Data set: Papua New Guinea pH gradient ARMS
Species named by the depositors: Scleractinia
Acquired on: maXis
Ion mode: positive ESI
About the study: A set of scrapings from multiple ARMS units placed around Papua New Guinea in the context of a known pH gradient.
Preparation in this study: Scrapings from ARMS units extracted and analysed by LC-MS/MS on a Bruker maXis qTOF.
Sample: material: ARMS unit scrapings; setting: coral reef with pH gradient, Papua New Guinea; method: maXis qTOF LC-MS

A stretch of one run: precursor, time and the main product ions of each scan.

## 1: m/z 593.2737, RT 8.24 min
167.0102   95; 367.0747   201; 373.2774   127;
376.2169   88; 384.2811   92; 507.2607   102;
533.2545   160; 559.2155   117; 591.2578   175;
593.2772   1000

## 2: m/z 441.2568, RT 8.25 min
167.1079   166; 169.1154   138; 236.9265   125;
313.1632   125; 314.3477   151; 373.2694   1000;
374.2754   155; 375.2302   181; 439.2748   133;
439.3614   127

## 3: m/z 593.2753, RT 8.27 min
339.2239   283; 367.0760   541; 375.2169   190;
433.2396   305; 510.2835   198; 510.3658   231;
533.2539   256; 574.2915   176; 591.2639   264;
593.2784   1000

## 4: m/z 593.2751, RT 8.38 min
198.0979   28; 201.1261   25; 367.0753   42;
368.0714   28; 533.2542   301; 533.3558   34;
534.2592   69; 535.2615   47; 565.2767   40;
593.2758   1000

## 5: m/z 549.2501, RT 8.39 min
344.0908   154; 398.1993   115; 476.2256   207;
477.2637   303; 503.2457   182; 504.2614   168;
505.2643   246; 521.2615   313; 546.4140   149;
549.2511   1000

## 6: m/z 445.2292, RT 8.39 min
155.0837   132; 159.0795   135; 176.9923   182;
250.0642   150; 263.1306   148; 315.2723   156;
323.2160   142; 375.2283   145; 377.2410   1000;
378.2444   261

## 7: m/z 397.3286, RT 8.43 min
112.1099   156; 145.1034   151; 146.1000   148;
159.0771   140; 228.1920   172; 312.1671   226;
327.2268   245; 328.2376   403; 351.1820   153;
397.3304   1000

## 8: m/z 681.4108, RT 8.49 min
226.9448   215; 263.1244   222; 265.0886   225;
314.2099   198; 327.2240   430; 335.2954   212;
341.2066   222; 454.7499   215; 462.7722   311;
681.4160   1000

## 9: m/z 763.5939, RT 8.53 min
153.0605   121; 169.1073   147; 216.9346   125;
226.9527   189; 402.3064   184; 420.8719   134;
425.2024   156; 514.1587   121; 574.2964   147;
763.5983   1000

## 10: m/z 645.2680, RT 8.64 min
569.2609   50; 585.2426   56; 586.2524   73;
588.2538   52; 601.2643   52; 613.2460   88;
614.2538   57; 643.4089   67; 643.4733   156;
645.2664   1000

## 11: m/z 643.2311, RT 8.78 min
174.0213   101; 565.2094   145; 583.2016   123;
584.2070   170; 594.1981   132; 611.1979   109;
625.2197   536; 626.2255   333; 627.2208   311;
643.2343   1000

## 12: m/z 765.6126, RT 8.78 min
153.0880   69; 226.9461   122; 325.2881   92;
383.2248   71; 385.2182   71; 393.3442   81;
402.3018   255; 420.3095   112; 748.6346   69;
765.6153   1000

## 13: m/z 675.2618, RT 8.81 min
200.9506   222; 226.9568   98; 293.1444   119;
336.9224   174; 407.1382   103; 548.2355   112;
577.0815   100; 591.2812   98; 673.4559   197;
675.2683   1000

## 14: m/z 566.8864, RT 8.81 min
132.9903   130; 147.1242   159; 158.9657   490;
194.1074   138; 224.9330   130; 226.9512   1000;
277.1702   151; 363.0551   141; 462.4000   174;
469.3157   138

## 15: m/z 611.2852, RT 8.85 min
200.9530   210; 226.9522   141; 336.9415   115;
341.2410   134; 537.2479   125; 564.2402   238;
565.2407   130; 576.3939   120; 579.2578   186;
611.2889   1000

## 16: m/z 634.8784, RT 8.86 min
158.9653   262; 164.9229   219; 182.9328   176;
226.9503   1000; 362.9226   181; 517.3438   366;
586.2122   219; 591.2725   300; 592.2839   372;
601.2526   209

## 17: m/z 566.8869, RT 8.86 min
135.1196   92; 194.1908   117; 225.1572   109;
226.9508   1000; 227.9580   113; 362.9290   258;
364.9236   109; 367.2634   102; 400.2722   98;
430.9166   102

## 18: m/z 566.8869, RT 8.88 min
106.9521   253; 144.9477   149; 158.9638   705;
201.1659   151; 216.9138   151; 226.9501   1000;
294.9496   133; 532.3568   222; 532.8515   133;
564.1507   140

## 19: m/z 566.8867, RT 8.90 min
158.9638   490; 226.9516   1000; 237.1648   158;
261.9630   155; 294.9319   147; 392.0396   137;
504.2415   334; 532.3676   332; 532.8641   145;
565.3318   155

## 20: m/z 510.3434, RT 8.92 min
156.0614   132; 174.9328   127; 200.9480   276;
306.9001   130; 361.2699   154; 456.8432   124;
476.3853   124; 503.2059   130; 507.2850   135;
510.3506   1000

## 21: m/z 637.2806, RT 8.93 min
158.9616   132; 226.9517   694; 227.9603   96;
303.2295   94; 408.9048   99; 517.3280   156;
518.3376   109; 532.8584   93; 621.3849   87;
637.2803   1000

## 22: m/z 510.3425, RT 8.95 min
218.9139   667; 239.9642   705; 291.1806   667;
329.2326   1000; 356.1400   743; 463.2718   680;
467.0231   615; 468.8312   628; 469.3269   641;
492.4557   743

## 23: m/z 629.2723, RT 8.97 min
165.0585   87; 201.9654   91; 343.2608   87;
346.2095   89; 359.2801   84; 405.0475   100;
535.3480   110; 555.2423   91; 627.2542   137;
629.2748   1000

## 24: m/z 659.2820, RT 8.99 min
158.9668   110; 325.2197   106; 329.2377   87;
335.1862   99; 400.2199   97; 481.4958   107;
487.3409   90; 518.4126   94; 629.2760   109;
659.2850   1000

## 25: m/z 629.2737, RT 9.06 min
226.9518   145; 227.9601   155; 291.9794   172;
355.2592   547; 362.9365   167; 406.9636   152;
491.2424   152; 524.4440   152; 569.2407   150;
629.2715   1000

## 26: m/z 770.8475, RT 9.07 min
158.9605   273; 165.1324   205; 226.9501   1000;
294.9369   590; 336.9256   227; 362.9304   317;
430.9193   553; 498.9094   251; 637.2759   680;
638.3033   205

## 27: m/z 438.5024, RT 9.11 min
158.9616   70; 214.2605   88; 237.1130   51;
257.0965   66; 270.3070   74; 305.2679   55;
367.2569   55; 372.2394   49; 421.2109   49;
438.5014   1000

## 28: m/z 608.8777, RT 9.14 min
119.0833   167; 184.0677   170; 200.9543   1000;
201.9630   188; 307.1561   185; 336.9276   985;
337.9431   182; 355.2678   179; 404.9186   380;
607.2896   273

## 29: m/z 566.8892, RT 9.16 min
93.0691   103; 135.0756   107; 155.0172   103;
158.9664   325; 161.0943   110; 226.9514   1000;
245.1982   108; 259.2107   129; 294.9398   169;
359.2167   105

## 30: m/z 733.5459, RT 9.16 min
158.9645   150; 259.9129   132; 288.9652   125;
393.2993   683; 394.3018   373; 395.2195   147;
430.9236   125; 521.3242   136; 556.8766   125;
733.5402   1000

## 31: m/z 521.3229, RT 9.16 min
142.9390   505; 144.9359   123; 150.1280   128;
249.9107   130; 250.9156   126; 394.3259   140;
451.2705   126; 504.3742   133; 519.3755   138;
521.3271   1000

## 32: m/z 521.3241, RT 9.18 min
142.9381   453; 184.8893   120; 200.9515   123;
225.1897   125; 226.9552   114; 249.9261   123;
250.0992   116; 300.0575   131; 451.2617   341;
521.3228   1000

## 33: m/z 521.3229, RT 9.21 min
142.9384   881; 142.9592   137; 200.9507   115;
226.9530   95; 338.8066   97; 413.2731   99;
451.2976   159; 455.3400   106; 480.3215   108;
521.3291   1000

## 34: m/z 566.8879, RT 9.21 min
107.0858   96; 158.9651   400; 159.9644   101;
173.1008   103; 226.9499   1000; 278.2071   114;
294.9360   107; 295.8697   126; 400.2635   114;
403.2713   101

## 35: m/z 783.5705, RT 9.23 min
226.9525   103; 301.1401   51; 378.9229   47;
393.2967   1000; 394.2973   315; 395.3054   79;
411.2748   59; 413.2661   695; 414.2660   181;
780.6158   50

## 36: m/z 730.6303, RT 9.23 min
90.9670   101; 226.9508   214; 298.2323   109;
362.9206   98; 378.9272   101; 388.8476   111;
393.2941   1000; 394.3028   427; 395.3032   141;
629.9074   106

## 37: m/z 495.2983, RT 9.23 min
158.9610   130; 182.0556   148; 184.8887   120;
191.0055   125; 224.9234   171; 226.9450   274;
251.0940   125; 289.1298   135; 493.2106   133;
495.2999   1000

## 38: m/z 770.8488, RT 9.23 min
158.9645   224; 226.9510   1000; 243.2037   169;
294.9369   279; 362.9231   695; 413.2678   238;
430.9161   619; 637.2869   302; 638.2714   166;
704.8845   198

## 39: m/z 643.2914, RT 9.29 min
136.0718   79; 226.9480   123; 242.9281   66;
271.1291   78; 301.2133   79; 336.9263   78;
348.2679   69; 358.2060   69; 378.9198   76;
643.2911   1000

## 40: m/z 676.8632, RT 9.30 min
226.9537   309; 242.9188   326; 276.9240   217;
336.9259   921; 337.9427   241; 357.2010   206;
404.9137   1000; 472.9015   244; 673.5133   247;
674.4668   313

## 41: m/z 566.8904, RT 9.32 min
135.1160   70; 158.9644   373; 199.1445   72;
218.1617   74; 226.9511   1000; 227.9547   259;
277.1826   75; 308.2102   71; 502.3289   72;
521.5601   86

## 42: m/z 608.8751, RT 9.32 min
176.8206   174; 200.9520   908; 226.9511   601;
265.9619   181; 336.9278   1000; 404.9114   741;
479.3456   177; 547.2717   188; 607.2360   171;
607.3062   311

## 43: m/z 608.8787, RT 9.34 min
200.9516   1000; 201.9514   193; 226.9503   212;
265.9633   120; 291.1952   105; 311.9423   107;
336.9519   147; 337.9355   153; 355.1842   130;
394.2938   126

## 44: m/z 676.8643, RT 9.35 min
147.1122   158; 200.9507   1000; 226.9478   186;
262.1376   177; 294.9497   161; 311.2197   191;
336.9321   790; 595.4741   163; 609.3413   163;
674.4188   186

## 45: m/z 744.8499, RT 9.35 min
129.9827   218; 158.9623   365; 200.9498   601;
226.9504   437; 228.9685   222; 336.9250   1000;
404.9153   270; 405.9085   201; 446.9116   195;
697.5087   195

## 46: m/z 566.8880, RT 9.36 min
157.0978   101; 158.9613   627; 211.1520   95;
226.9508   1000; 227.9545   93; 281.9439   106;
282.2849   104; 316.9426   108; 564.3914   103;
564.6089   99

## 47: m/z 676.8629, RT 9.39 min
200.9544   1000; 216.9341   129; 226.9452   421;
266.9992   134; 335.3714   129; 336.9271   452;
404.9087   207; 443.9496   147; 446.8972   147;
611.9219   156

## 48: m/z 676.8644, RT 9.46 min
142.9420   202; 200.9502   1000; 226.9527   327;
236.9875   210; 265.9644   250; 310.9289   250;
336.9274   906; 371.2199   241; 393.3022   193;
404.9058   438

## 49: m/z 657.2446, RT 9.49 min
226.9500   360; 315.1630   205; 320.8591   257;
336.9280   337; 579.2177   331; 639.2387   1000;
640.2517   694; 641.2410   458; 642.2270   257;
657.2527   660

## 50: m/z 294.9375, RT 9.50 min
46.9920   107; 90.9745   207; 158.9622   1000;
159.9643   207; 161.0182   162; 205.0543   93;
226.9524   507; 258.1955   69; 277.2121   179;
293.1373   166

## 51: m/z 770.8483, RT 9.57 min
129.9895   119; 158.9651   216; 226.9515   1000;
294.9383   177; 362.9266   503; 364.9421   127;
377.3487   123; 381.2071   151; 430.9167   516;
503.3014   130

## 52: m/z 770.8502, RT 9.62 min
158.9629   228; 226.9532   1000; 294.9405   465;
362.9285   811; 363.9284   283; 422.8925   168;
430.9113   261; 431.9172   249; 634.8698   206;
637.2656   237

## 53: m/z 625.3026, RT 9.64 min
200.9522   164; 226.9543   216; 283.2628   120;
551.2749   182; 578.2432   208; 593.2768   148;
593.2906   122; 623.2588   172; 623.3771   136;
625.3065   1000

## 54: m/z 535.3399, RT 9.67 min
125.9353   137; 142.9384   406; 144.9384   116;
158.9618   157; 226.9506   187; 230.9364   112;
251.1203   105; 329.2414   116; 533.3641   110;
535.3408   1000

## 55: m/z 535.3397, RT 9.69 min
129.9931   45; 142.9395   525; 142.9648   49;
143.9361   96; 144.9384   58; 158.9640   146;
226.9551   80; 265.9611   64; 533.8275   52;
535.3446   1000

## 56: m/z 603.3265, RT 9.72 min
200.9656   117; 226.9519   502; 265.9638   176;
362.9148   124; 399.1736   114; 533.3671   171;
535.3427   1000; 536.3464   568; 537.3395   228;
601.4246   111

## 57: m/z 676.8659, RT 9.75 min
129.9841   235; 158.9614   520; 200.9497   783;
226.9518   260; 265.9571   275; 336.9238   1000;
378.2011   174; 404.9134   407; 582.8720   171;
660.4708   165

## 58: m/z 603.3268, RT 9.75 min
158.9622   96; 200.9487   147; 226.9506   255;
314.1868   102; 381.2415   95; 402.2982   96;
404.9171   102; 533.3826   101; 535.3370   1000;
536.3416   119

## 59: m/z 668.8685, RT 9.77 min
200.9508   198; 226.9494   1000; 227.9438   166;
243.9416   190; 329.2383   166; 362.2372   247;
362.9181   633; 397.2243   172; 430.9087   271;
535.3438   351

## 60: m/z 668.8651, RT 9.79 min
158.9651   190; 226.9486   1000; 243.9396   204;
362.9298   450; 362.9753   176; 396.9089   170;
463.8588   184; 498.9037   229; 535.3399   314;
634.8775   252

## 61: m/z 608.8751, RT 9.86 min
200.9517   666; 226.9508   253; 242.9209   190;
265.9614   246; 336.9252   1000; 404.9104   438;
430.9190   163; 447.8959   190; 469.9431   169;
472.9014   207

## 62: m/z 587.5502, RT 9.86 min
164.9198   295; 200.9495   165; 243.9424   156;
273.9041   194; 307.3671   159; 430.9493   168;
472.8987   364; 585.1240   182; 585.4128   231;
587.5469   1000

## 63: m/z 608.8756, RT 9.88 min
158.9615   231; 174.9490   82; 184.2021   90;
200.9513   1000; 226.9480   82; 232.7688   74;
265.9637   81; 333.2424   89; 336.9256   217;
513.3328   74

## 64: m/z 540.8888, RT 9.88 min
120.9622   89; 158.9622   105; 200.9518   1000;
201.9537   112; 226.9492   177; 260.9107   82;
356.3581   109; 390.2957   104; 396.9052   94;
539.2128   102

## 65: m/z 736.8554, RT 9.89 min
226.9538   1000; 310.9018   155; 337.9382   147;
430.9132   195; 434.1621   135; 469.3618   145;
469.9397   137; 498.9128   211; 566.8717   208;
689.5300   150

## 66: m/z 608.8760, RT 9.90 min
158.9665   177; 200.9501   693; 226.9548   193;
270.9840   229; 336.9286   1000; 404.9154   195;
426.9494   137; 430.9127   201; 447.9008   131;
472.9020   191

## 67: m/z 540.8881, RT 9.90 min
129.9867   179; 132.9881   94; 158.9653   117;
175.9563   130; 184.8902   217; 200.9518   1000;
226.9490   386; 227.9519   96; 231.1329   94;
310.9287   158

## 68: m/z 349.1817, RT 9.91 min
135.1149   135; 166.1216   135; 199.1501   127;
220.9336   80; 333.1492   157; 349.1869   1000

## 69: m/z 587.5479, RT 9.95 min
200.9530   100; 226.9499   122; 276.9297   54;
366.9182   63; 404.9157   65; 423.3003   75;
430.9269   54; 584.4465   78; 585.4599   120;
587.5505   1000

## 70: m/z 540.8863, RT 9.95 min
129.9843   194; 135.0038   117; 158.9655   173;
200.9527   1000; 201.9563   98; 222.9794   91;
226.9521   161; 243.9407   98; 296.2981   88;
475.3844   82

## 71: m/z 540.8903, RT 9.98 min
129.9879   253; 158.9617   170; 176.1495   127;
200.9527   1000; 201.9549   145; 226.9492   244;
266.9648   122; 270.9859   134; 310.9388   120;
409.3101   122

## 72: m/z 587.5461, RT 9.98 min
136.1094   90; 226.9538   240; 242.9228   83;
404.9247   160; 451.1091   80; 519.2559   87;
551.2797   91; 584.4677   105; 585.4757   83;
587.5497   1000

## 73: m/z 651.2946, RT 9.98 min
90.9770   209; 158.9633   276; 190.1413   232;
226.9541   1000; 310.9704   215; 336.9324   461;
531.3530   471; 584.4819   239; 649.4861   296;
651.2962   822

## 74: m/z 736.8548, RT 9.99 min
158.9704   253; 226.9504   1000; 260.9249   193;
362.9249   193; 430.9135   491; 566.8917   233;
598.8519   247; 601.1846   184; 634.8794   374;
669.4666   201

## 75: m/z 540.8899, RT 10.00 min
141.0592   156; 158.9606   121; 200.9515   1000;
226.9551   130; 227.9698   123; 265.9584   123;
336.9193   128; 336.9558   174; 337.8405   137;
468.3549   137

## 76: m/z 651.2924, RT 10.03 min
158.9652   397; 200.9502   288; 226.9507   1000;
242.9263   214; 243.9441   249; 244.9386   249;
265.9594   195; 380.9244   175; 531.3501   236;
651.2947   633

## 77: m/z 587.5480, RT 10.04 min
200.9487   191; 226.9507   203; 243.9341   124;
265.9671   129; 318.1732   124; 331.1790   147;
356.0996   129; 404.9394   120; 570.5212   152;
587.5451   1000

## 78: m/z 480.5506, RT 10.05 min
123.0396   133; 126.0981   116; 192.1159   110;
237.0977   135; 252.8763   133; 287.9877   118;
371.1498   135; 477.5165   112; 478.7393   114;
480.5471   1000

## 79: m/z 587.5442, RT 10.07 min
150.1254   100; 158.9593   103; 200.9521   166;
203.1439   115; 226.9494   259; 265.9598   106;
270.9753   93; 321.1982   103; 404.9319   108;
587.5527   1000

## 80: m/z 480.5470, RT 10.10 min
226.9552   109; 228.2673   75; 230.0599   131;
264.8674   89; 309.1856   68; 372.1592   68;
423.4117   88; 438.4784   101; 440.2430   67;
480.5485   1000

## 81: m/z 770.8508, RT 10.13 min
158.9641   171; 226.9514   1000; 227.9489   86;
228.9596   59; 294.9376   139; 362.9270   340;
363.9323   59; 430.9147   372; 431.9275   67;
498.9137   100

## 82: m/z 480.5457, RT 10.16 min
194.1099   128; 195.0955   109; 200.9545   147;
207.9599   95; 286.8743   109; 291.1474   102;
358.0740   121; 476.1042   138; 478.3084   102;
480.5505   1000

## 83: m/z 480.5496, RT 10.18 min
140.9617   91; 158.9618   186; 191.0713   62;
230.0650   67; 255.9132   77; 262.2171   69;
302.9798   69; 315.1655   64; 449.2520   62;
480.5506   1000

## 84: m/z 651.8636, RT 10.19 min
95.0837   304; 164.9196   258; 226.9502   1000;
242.9168   321; 258.1179   238; 310.9346   267;
313.0175   275; 328.8894   242; 362.9293   375;
424.2745   258

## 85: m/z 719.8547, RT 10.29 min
158.9636   174; 226.9511   1000; 310.9296   221;
336.9243   169; 362.9343   194; 378.9121   228;
379.9167   226; 404.9169   228; 642.1539   179;
651.3001   243

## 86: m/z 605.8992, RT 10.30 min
129.9861   115; 132.9950   124; 200.9510   1000;
226.9530   514; 251.1232   107; 265.9651   302;
335.2556   111; 336.9287   256; 378.9278   111;
603.3824   113

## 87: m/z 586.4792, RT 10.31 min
158.9656   519; 226.9532   1000; 243.9378   258;
244.9456   202; 253.1330   233; 307.2256   186;
362.8580   205; 404.9039   193; 420.8726   180;
586.4805   342

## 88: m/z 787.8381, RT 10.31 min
158.9629   432; 226.9501   1000; 265.9648   157;
362.9306   188; 378.9117   150; 430.9201   154;
446.9033   183; 447.9091   230; 451.1162   139;
652.3029   195

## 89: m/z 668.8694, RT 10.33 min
158.9630   385; 200.9543   202; 226.9489   1000;
362.9216   500; 430.9159   453; 432.9145   233;
498.8984   531; 634.8740   261; 666.5014   211;
666.9456   224

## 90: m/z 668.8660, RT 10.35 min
140.0662   181; 158.9660   175; 226.9521   1000;
259.1279   203; 339.0496   248; 341.1931   190;
362.9302   411; 430.9170   601; 634.8817   230;
667.2696   175

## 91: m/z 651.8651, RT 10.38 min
158.9659   373; 175.0309   206; 200.9527   336;
226.9485   1000; 242.9214   415; 243.9452   336;
265.9567   412; 362.9266   288; 469.1995   212;
531.3618   224

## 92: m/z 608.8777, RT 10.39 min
200.9499   1000; 226.9514   366; 265.9578   259;
268.9507   179; 336.9264   926; 362.9284   366;
404.9166   565; 430.9121   280; 447.9042   188;
541.2875   247

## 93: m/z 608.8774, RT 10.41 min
129.9927   102; 158.9681   107; 200.9526   1000;
226.9525   425; 242.9307   146; 243.9419   123;
265.9613   124; 336.9174   198; 362.9361   186;
378.8996   104

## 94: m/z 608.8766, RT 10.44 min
134.9978   89; 158.9612   103; 200.9520   1000;
226.9496   194; 227.9532   95; 228.9589   114;
265.9617   161; 299.9258   91; 336.9207   162;
553.5172   100

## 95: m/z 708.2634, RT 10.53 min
158.9658   219; 221.9730   160; 226.9483   722;
362.9294   185; 437.3394   361; 498.9053   167;
566.8580   203; 667.2371   1000; 668.2437   313;
669.2383   354

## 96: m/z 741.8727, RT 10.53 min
129.9873   237; 197.9750   247; 200.9495   649;
226.9495   1000; 268.9447   223; 336.9253   952;
362.9345   316; 404.9195   268; 472.9106   278;
641.8482   220

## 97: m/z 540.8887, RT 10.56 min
178.0897   187; 200.9509   1000; 226.9461   310;
243.9380   177; 368.2368   187; 427.0010   201;
486.2834   177; 502.4873   208; 520.3315   173;
538.3207   218

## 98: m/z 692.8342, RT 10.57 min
158.9637   238; 200.9518   203; 216.9201   216;
216.9426   168; 218.9195   173; 226.9518   1000;
265.9672   241; 284.9150   168; 362.9340   192;
469.9565   187

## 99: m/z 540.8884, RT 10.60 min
132.9846   127; 134.9987   125; 158.9610   112;
174.9565   129; 200.9520   1000; 226.9532   291;
298.9234   116; 502.5072   246; 538.2656   125;
539.3384   127

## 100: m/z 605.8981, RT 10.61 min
198.9725   189; 200.9509   1000; 226.9524   464;
247.0423   145; 265.9644   533; 333.9548   133;
334.9666   133; 336.9318   222; 400.9914   171;
437.9146   145

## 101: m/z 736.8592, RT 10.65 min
158.9607   259; 226.9514   1000; 227.9582   243;
362.9290   486; 430.9160   754; 432.9272   192;
469.9330   176; 498.8970   444; 598.8495   172;
702.8666   259

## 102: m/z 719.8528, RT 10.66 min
158.9675   265; 226.9503   1000; 243.9423   168;
336.9217   141; 362.9262   235; 378.9091   242;
430.9096   224; 469.9413   166; 608.9830   138;
650.4262   203

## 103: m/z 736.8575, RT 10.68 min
226.9501   1000; 227.9565   220; 294.9356   310;
362.9260   464; 379.9220   211; 430.9150   349;
500.9130   223; 540.9088   229; 673.4078   211;
702.8790   235

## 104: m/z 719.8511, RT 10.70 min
158.9597   445; 226.9493   1000; 243.9379   404;
294.9476   270; 310.9150   169; 362.9271   166;
378.9116   169; 404.9081   166; 472.8988   252;
576.1415   214

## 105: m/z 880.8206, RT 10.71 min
217.0975   200; 226.9491   1000; 362.9278   390;
469.9205   268; 542.9146   210; 566.8973   444;
605.8986   268; 608.8768   739; 673.8757   241;
747.0081   244

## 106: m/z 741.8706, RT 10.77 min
200.9507   471; 226.9515   1000; 265.9612   588;
294.9369   257; 336.9287   523; 362.9231   288;
401.9396   399; 404.9200   520; 430.9206   279;
469.9306   356

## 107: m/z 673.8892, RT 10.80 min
101.0629   195; 158.9643   227; 197.9819   177;
200.9502   448; 226.9515   1000; 265.9610   554;
336.9263   348; 401.9417   190; 404.9197   288;
671.5237   298

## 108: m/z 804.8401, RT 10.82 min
159.9719   148; 211.1376   118; 226.9507   1000;
362.9294   221; 401.9314   134; 430.9174   546;
498.9052   160; 566.8849   209; 634.8914   183;
770.8724   263

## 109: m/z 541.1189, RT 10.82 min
129.9966   171; 158.9643   229; 174.9491   148;
197.9692   138; 198.9758   148; 200.9530   626;
202.9624   148; 226.9527   155; 339.0520   176;
541.1224   1000

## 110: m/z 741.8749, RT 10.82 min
158.9644   317; 200.9503   373; 226.9513   1000;
265.9590   412; 266.9637   297; 270.9783   239;
294.9418   467; 336.9280   755; 401.9391   386;
404.9131   523

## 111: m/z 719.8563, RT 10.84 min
158.9700   366; 200.9525   234; 226.9505   1000;
242.9258   252; 243.9413   236; 296.1596   148;
362.9215   218; 469.9433   146; 493.3832   169;
648.4238   181

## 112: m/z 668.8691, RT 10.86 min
106.9516   113; 150.1198   115; 158.9628   406;
226.9502   1000; 362.9232   431; 364.0627   132;
411.1812   159; 430.9138   554; 499.9098   127;
566.8858   208

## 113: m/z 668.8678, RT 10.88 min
158.9630   337; 226.9525   1000; 227.9578   148;
243.9406   136; 294.9379   183; 362.9234   480;
430.9140   536; 431.9220   141; 566.8912   178;
634.8818   204

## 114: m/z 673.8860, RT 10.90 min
158.9635   196; 200.9520   333; 226.9509   1000;
239.9689   202; 265.9631   651; 294.9430   196;
336.9261   555; 362.9351   340; 404.9211   231;
543.3956   205

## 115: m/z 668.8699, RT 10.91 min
158.9648   513; 226.9518   1000; 294.9287   166;
330.2198   216; 362.9309   581; 430.9082   709;
466.1772   184; 498.8932   344; 566.8900   497;
634.8758   428

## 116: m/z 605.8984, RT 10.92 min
129.9869   203; 158.9630   403; 182.9619   224;
200.9525   1000; 206.1128   188; 226.9508   812;
229.1277   227; 265.9644   497; 336.9243   215;
349.2859   215

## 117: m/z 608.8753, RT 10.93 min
158.9637   217; 200.9508   625; 226.9528   398;
242.9485   140; 265.9619   351; 336.9253   1000;
362.9242   145; 404.9162   140; 471.9323   142;
511.9197   158

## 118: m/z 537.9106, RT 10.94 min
129.9883   701; 158.9659   481; 200.9517   1000;
226.9456   311; 227.9699   144; 241.0677   149;
265.9576   291; 268.9318   170; 506.3156   187;
535.4687   187
